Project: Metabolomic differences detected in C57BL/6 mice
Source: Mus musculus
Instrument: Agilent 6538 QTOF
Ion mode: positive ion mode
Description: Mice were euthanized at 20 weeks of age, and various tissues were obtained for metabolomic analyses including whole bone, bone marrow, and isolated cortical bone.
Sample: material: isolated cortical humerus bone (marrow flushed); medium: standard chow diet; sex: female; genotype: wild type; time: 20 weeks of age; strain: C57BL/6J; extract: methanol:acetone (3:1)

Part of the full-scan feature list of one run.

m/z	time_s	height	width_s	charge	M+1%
701.385	263	2.6e4	10	1	35
104.104	265	4.9e6	45	1	5
717.363	265	9.4e4	10	1	36
162.109	265	4.8e4	8	1	9
670.356	265	1.4e4	11	2	62
362.189	265	1.3e4	11	-	-
139.121	265	1.3e4	44	-	-
200.064	265	9.5e3	7	-	-
132.075	266	4.3e5	7	1	6
192.010	266	6.7e4	5	-	-
176.035	266	5.5e4	10	-	-
207.982	266	2.5e4	10	1	10
345.061	266	1.8e4	5	-	-
329.087	266	1.4e4	7	-	-
354.977	266	1.1e4	8	-	-
323.033	266	1.1e4	11	-	-
192.121	267	6.3e4	16	-	-
188.065	267	3.3e4	10	-	-
114.065	267	1.7e4	10	-	-
339.003	267	1.4e4	8	1	14
657.907	267	1.0e4	8	2	68
668.367	269	3.1e4	11	2	70
660.380	269	2.3e4	11	2	66
332.198	269	1.5e4	5	-	-
166.083	270	2.8e4	10	-	-
176.159	270	2.6e4	7	1	12
210.048	270	1.5e4	8	-	-
242.012	270	9.3e3	10	-	-
154.056	278	6.1e4	8	1	5
384.196	278	3.8e4	8	2	38
761.388	278	3.4e4	10	1	41
392.186	278	2.2e4	10	2	30
114.065	278	1.4e4	7	-	-
745.408	280	3.7e4	8	1	38
188.069	280	1.9e4	10	-	-
682.394	281	2.3e4	8	2	69
674.405	281	1.9e4	7	2	66
208.112	281	1.5e4	8	1	12
690.376	281	1.1e4	11	2	65
120.078	282	3.6e5	10	1	11
103.053	282	7.0e4	10	-	-
107.045	282	1.8e4	11	-	-
118.082	282	1.7e4	7	-	-
136.074	284	1.0e5	18	-	-
165.050	284	4.0e4	20	-	-
776.548	284	3.2e4	8	1	45
119.048	284	2.7e4	11	-	-
226.043	284	2.2e4	8	-	-
182.075	284	1.9e4	22	1	12
147.041	284	1.5e4	10	-	-
131.046	284	9.2e3	20	-	-
748.516	285	5.2e4	7	1	47
774.534	285	2.0e4	10	1	42
133.028	285	1.1e4	5	-	-
798.527	285	1.0e4	14	1	38
724.516	286	5.8e4	10	1	47
752.547	286	4.7e4	11	-	-
746.501	286	1.8e4	7	1	46
778.565	286	1.2e4	11	1	36
792.543	288	1.4e5	8	1	47
100.109	288	9.6e4	29	1	7
814.527	288	4.2e4	10	1	44
750.535	288	2.6e4	11	1	42
387.277	288	2.1e4	10	1	21
788.514	288	1.7e4	12	1	49
836.509	288	1.2e4	14	1	53
812.513	288	1.1e4	16	1	55
768.544	289	8.1e4	8	1	48
764.510	289	5.3e4	10	1	47
790.527	289	3.9e4	10	1	42
365.293	289	3.1e4	10	1	22
786.494	289	1.9e4	11	1	40
485.351	289	1.7e4	10	1	34
229.149	290	2.6e4	29	-	-
754.561	290	1.3e4	15	1	45
796.572	290	1.2e4	8	1	49
128.140	290	1.1e4	12	-	-
173.199	290	1.0e4	10	-	-
702.536	292	2.7e4	11	1	41
740.517	292	2.1e4	11	1	48
728.547	292	1.7e4	10	1	48
726.530	292	1.6e4	15	1	32
700.519	292	1.5e4	8	1	47
406.214	293	6.1e4	8	2	42
789.433	293	2.9e4	8	-	-
766.531	293	2.4e4	16	1	45
214.003	293	2.2e4	19	1	8
696.420	293	1.9e4	8	2	70
414.202	293	1.9e4	8	2	36
805.411	293	1.3e4	10	-	-
704.409	293	1.0e4	11	2	97
192.020	293	1.0e4	20	-	-
744.545	295	5.1e4	8	1	44
746.558	295	3.0e4	8	1	38
137.106	295	1.4e4	129	-	-
718.528	296	2.9e4	8	1	37
716.515	296	1.9e4	8	1	41
152.115	296	1.4e4	99	-	-
730.566	296	1.1e4	16	1	52
704.547	297	1.3e4	12	1	46
124.086	299	1.6e6	93	1	8
138.101	299	1.1e5	93	1	11
179.997	299	1.6e4	10	-	-
357.209	299	1.2e4	11	1	26
164.028	300	3.1e4	15	-	-
718.434	305	1.2e4	8	2	75
112.895	305	9.5e3	56	-	-
428.227	308	4.3e4	8	2	40
833.464	308	2.1e4	8	1	50
849.434	308	9.1e3	8	1	41
150.012	310	1.4e4	19	-	-
116.069	314	7.0e4	12	1	6
160.031	314	4.5e4	11	1	7
836.530	314	2.6e4	19	1	56
176.007	314	1.0e4	14	-	-
154.021	315	1.1e4	12	-	-
343.294	316	1.1e4	10	1	24
530.279	316	9.1e3	12	1	46
812.533	318	1.6e4	25	1	62
740.441	318	9.0e3	7	2	71
788.534	319	1.3e4	22	1	48
790.547	322	1.1e4	25	-	-
450.237	323	4.2e4	8	2	42
877.485	323	1.3e4	8	1	51
158.114	326	3.1e4	11	1	10
191.038	329	5.1e4	20	1	8
207.010	329	1.3e4	15	-	-
144.099	330	4.8e4	11	1	8
130.048	331	1.9e4	23	-	-
488.306	333	1.2e4	11	1	28
466.326	334	6.3e4	10	1	23
464.308	334	2.8e4	11	1	25
140.066	335	4.6e4	12	1	6
156.039	335	2.1e4	15	1	8
257.141	335	1.1e4	10	1	16
385.267	335	9.3e3	10	1	26
118.082	337	5.0e5	12	1	7
438.289	337	1.1e5	11	1	25
526.290	337	7.0e4	8	1	32
460.270	337	2.2e4	12	1	35
472.754	337	1.8e4	7	2	39
548.272	337	1.6e4	10	1	32
921.515	337	8.9e3	10	1	49
502.284	338	3.1e4	14	1	30
480.300	342	2.7e4	10	1	32
478.290	342	1.3e4	10	-	-
482.314	344	1.6e5	11	1	28
504.297	344	3.9e4	12	1	26
476.269	345	1.7e4	10	1	23
454.290	346	5.3e4	12	1	25
627.526	346	2.1e4	15	1	47
454.283	348	4.7e4	14	1	28
909.534	348	2.3e4	15	1	58
502.253	350	9.6e3	5	2	34
494.264	352	3.6e4	8	2	49
468.341	352	1.4e4	10	1	27
878.557	353	3.2e4	8	1	55
440.308	355	1.3e4	8	1	29
854.560	357	1.6e4	10	1	56
790.566	357	1.4e4	10	1	52
834.589	359	1.8e5	7	1	50
856.574	359	4.0e4	8	1	48
852.538	359	1.4e4	8	1	50
830.555	360	8.7e4	10	-	-
832.571	360	6.2e4	8	1	47
820.602	360	9.6e3	7	-	-
126.965	360	9.3e3	10	-	-
806.556	361	5.1e5	7	1	51
810.591	361	1.3e5	8	1	45
828.542	361	9.7e4	7	1	54
792.582	361	2.5e4	7	1	47
886.502	361	1.2e4	7	1	55
818.591	361	9.9e3	11	1	53
844.516	361	9.3e3	8	1	43
782.559	363	2.4e5	10	1	49
804.542	363	5.5e4	8	1	48
796.611	363	1.4e4	8	1	51
768.583	364	3.8e4	11	1	50
786.592	365	1.7e5	7	1	47
788.602	365	9.7e4	7	1	45
784.574	365	7.8e4	10	1	42
516.277	365	4.7e4	8	2	46
100.953	365	3.8e4	27	-	-
814.616	365	9.7e3	5	-	-
772.609	367	2.0e4	5	-	-
506.353	367	1.5e4	15	-	-
760.572	368	5.2e5	7	1	43
758.560	368	3.2e5	8	1	44
762.588	368	2.1e5	7	1	39
780.546	368	5.8e4	8	1	53
754.532	368	1.4e4	10	-	-
774.621	368	1.1e4	5	-	-
840.512	368	9.3e3	8	-	-
746.596	369	1.2e5	7	1	44
732.542	369	7.1e4	8	1	46
744.582	369	6.1e4	8	1	46
770.590	369	1.6e4	11	-	-
718.565	369	1.5e4	10	1	54
734.557	371	1.3e6	7	1	44
756.540	371	2.3e5	7	1	45
478.320	371	7.1e4	11	1	28
748.612	371	5.3e4	5	1	43
395.215	371	1.5e4	10	-	-
394.745	371	1.2e4	7	-	-
841.516	371	1.1e4	11	1	77
395.741	371	9.9e3	8	2	51
730.529	371	9.5e3	8	1	39
755.526	371	9.2e3	5	-	-
824.532	371	9.1e3	8	1	37
720.580	372	2.9e5	7	1	41
706.534	372	1.0e5	7	1	42
742.562	372	4.8e4	7	1	45
313.165	372	1.1e4	10	-	-
728.509	374	2.3e4	7	1	37
692.552	374	1.5e4	7	1	56
538.293	378	3.8e4	7	2	53
526.306	382	1.5e4	22	1	30
133.928	384	2.0e4	105	-	-
126.961	384	1.4e4	50	-	-
100.953	386	5.2e4	106	-	-
135.923	386	1.3e4	104	-	-
560.300	391	2.7e4	8	2	67
399.346	393	1.8e4	10	2	53
813.673	394	2.7e5	8	1	48
815.688	394	1.3e5	10	1	46
435.302	394	4.2e4	8	2	45
436.304	394	2.1e4	8	2	43
425.296	394	9.0e3	8	2	43
811.661	395	1.6e5	7	1	51
835.654	395	6.9e4	8	1	51
833.645	395	4.3e4	7	-	-
434.301	395	3.9e4	8	2	56
837.666	395	3.5e4	10	1	47
433.294	395	2.1e4	7	2	48
801.674	395	2.1e4	10	1	52
398.332	395	2.0e4	10	-	-
399.339	395	1.8e4	12	-	-
785.646	395	1.1e4	8	-	-
398.839	395	1.1e4	8	-	-
787.655	397	1.1e5	11	1	49
809.641	397	3.2e4	8	1	48
385.328	397	1.7e4	8	2	55
422.296	397	9.3e3	7	2	34
759.633	398	4.2e4	10	1	54
781.606	398	1.2e4	8	1	57
731.601	401	1.1e5	7	1	46
753.577	401	3.2e4	8	1	50
357.294	401	1.4e4	8	-	-
393.261	401	9.6e3	5	2	57
703.569	402	6.3e5	7	1	42
725.546	402	1.7e5	7	1	41
343.281	402	5.8e4	7	2	41
184.070	402	5.0e4	12	1	6
264.262	402	2.6e4	8	-	-
379.751	402	1.9e4	8	-	-
381.243	402	1.9e4	5	2	42
730.529	402	9.0e3	5	2	91
379.243	404	4.0e4	8	2	41
380.246	404	3.5e4	5	2	47
370.241	404	3.4e4	8	2	49
582.319	404	2.1e4	8	2	53
400.758	404	1.5e4	10	2	53
399.756	404	1.3e4	5	-	-
689.554	404	9.9e3	7	-	-
701.551	404	9.2e3	7	1	44
363.268	404	9.1e3	8	2	66
719.563	406	1.8e4	7	-	-
131.927	408	2.8e4	110	1	7
102.951	408	9.2e3	133	-	-
124.963	409	2.8e4	136	-	-
101.962	410	9.5e3	57	-	-
126.961	412	1.4e4	74	-	-
111.940	412	1.2e4	27	-	-
480.338	413	2.1e4	5	1	27
118.907	413	1.1e4	38	-	-
568.330	414	1.1e5	11	1	34
590.311	414	3.8e4	11	1	38
570.346	414	1.2e4	11	-	-
604.326	416	1.9e4	7	2	55
524.361	417	3.0e5	8	1	30
546.344	417	1.1e5	7	1	27
544.330	417	3.6e4	14	1	34
240.095	417	1.0e4	14	1	14
562.318	417	9.4e3	5	-	-
522.348	419	6.3e4	7	1	28
281.658	419	2.5e4	7	2	30
542.311	420	1.5e4	10	1	32
510.352	420	9.3e3	5	-	-
496.331	421	5.6e5	7	1	27
518.318	421	1.8e5	7	1	26
104.104	421	1.3e5	18	1	6
314.027	421	1.5e4	10	-	-
534.291	421	1.5e4	5	-	-
596.257	421	9.9e3	7	-	-
267.642	423	5.3e4	8	2	29
312.021	423	2.9e4	12	-	-
148.529	423	1.3e4	7	-	-
580.281	423	9.6e3	10	1	38
239.234	423	9.0e3	7	-	-
494.319	424	9.0e3	8	-	-
510.383	425	5.3e4	7	1	26
532.363	425	1.2e4	5	1	29
274.669	425	1.2e4	8	2	28
508.366	427	8.3e4	7	1	31
273.661	427	2.3e4	7	2	23
530.351	427	2.1e4	7	1	36
626.342	428	1.3e4	7	2	57
482.353	429	2.0e5	7	1	27
504.336	429	4.6e4	7	1	25
506.353	429	1.8e4	7	1	27
268.638	429	9.5e3	5	2	42
260.656	431	4.5e4	7	2	28
126.965	431	1.2e4	18	-	-
220.100	431	9.0e3	23	-	-
133.924	434	1.5e4	14	-	-
111.943	435	8.9e3	19	-	-
114.955	443	9.6e3	56	-	-
214.915	450	1.9e4	83	-	-
230.884	454	1.5e4	109	-	-
114.914	459	9.9e3	46	-	-
110.067	462	2.5e4	63	-	-
188.914	463	2.4e4	95	-	-
101.948	466	7.6e4	432	-	-
109.940	480	9.7e4	264	1	6
136.927	480	1.3e4	407	-	-
138.097	483	2.6e4	12	-	-
113.961	484	1.5e4	203	-	-
122.961	504	9.3e4	263	-	-
112.954	528	1.1e4	234	-	-
138.097	537	2.3e4	10	1	11
104.104	555	2.9e5	10	1	6
118.919	555	2.2e4	20	-	-
537.188	555	1.9e4	7	1	20
184.070	555	1.9e4	11	1	9
258.107	556	1.1e5	8	1	12
280.084	556	6.3e4	10	-	-
138.101	556	2.1e4	67	-	-
221.015	556	1.9e4	8	-	-
138.101	613	1.7e4	120	-	-
138.097	635	1.4e4	10	-	-
138.101	758	1.1e4	33	1	14
138.097	784	9.7e3	14	-	-
138.101	797	9.2e3	7	-	-
138.097	803	9.9e3	27	-	-
106.001	1057	7.0e4	436	-	-
113.006	1057	1.2e4	159	-	-
194.932	1089	1.1e4	289	-	-
131.999	1105	2.2e4	292	-	-
104.005	1125	3.3e4	281	-	-
113.961	1131	1.5e4	212	-	-
109.940	1134	1.1e5	230	-	-
100.928	1134	9.3e3	12	-	-
122.961	1138	1.1e5	230	-	-
112.954	1140	1.4e4	176	-	-
141.953	1142	1.0e4	46	-	-
115.956	1143	9.5e3	203	-	-
140.956	1149	1.0e4	287	-	-
104.005	1155	3.3e4	281	-	-
164.925	1319	9.2e3	31	-	-
107.965	1326	4.7e4	30	-	-
124.086	1331	1.7e6	16	1	8
138.101	1333	2.1e5	26	1	10
152.115	1333	2.8e4	25	1	11
166.128	1334	1.9e4	23	-	-
217.103	1334	1.1e4	65	1	17
147.087	1337	1.2e4	34	-	-
118.120	1337	1.0e4	127	-	-
243.936	1350	1.3e4	53	-	-
284.326	1354	1.7e4	59	1	21
216.918	1368	2.8e4	112	1	3
137.106	1371	1.7e4	116	-	-
200.950	1372	1.3e4	91	-	-
362.924	1373	1.6e4	26	-	-
540.878	1376	9.1e3	45	-	-
420.882	1382	9.2e3	112	-	-
608.866	1399	1.1e4	102	-	-
702.859	1409	1.7e4	95	-	-
137.110	1417	1.3e4	10	-	-
498.891	1421	1.9e4	38	-	-
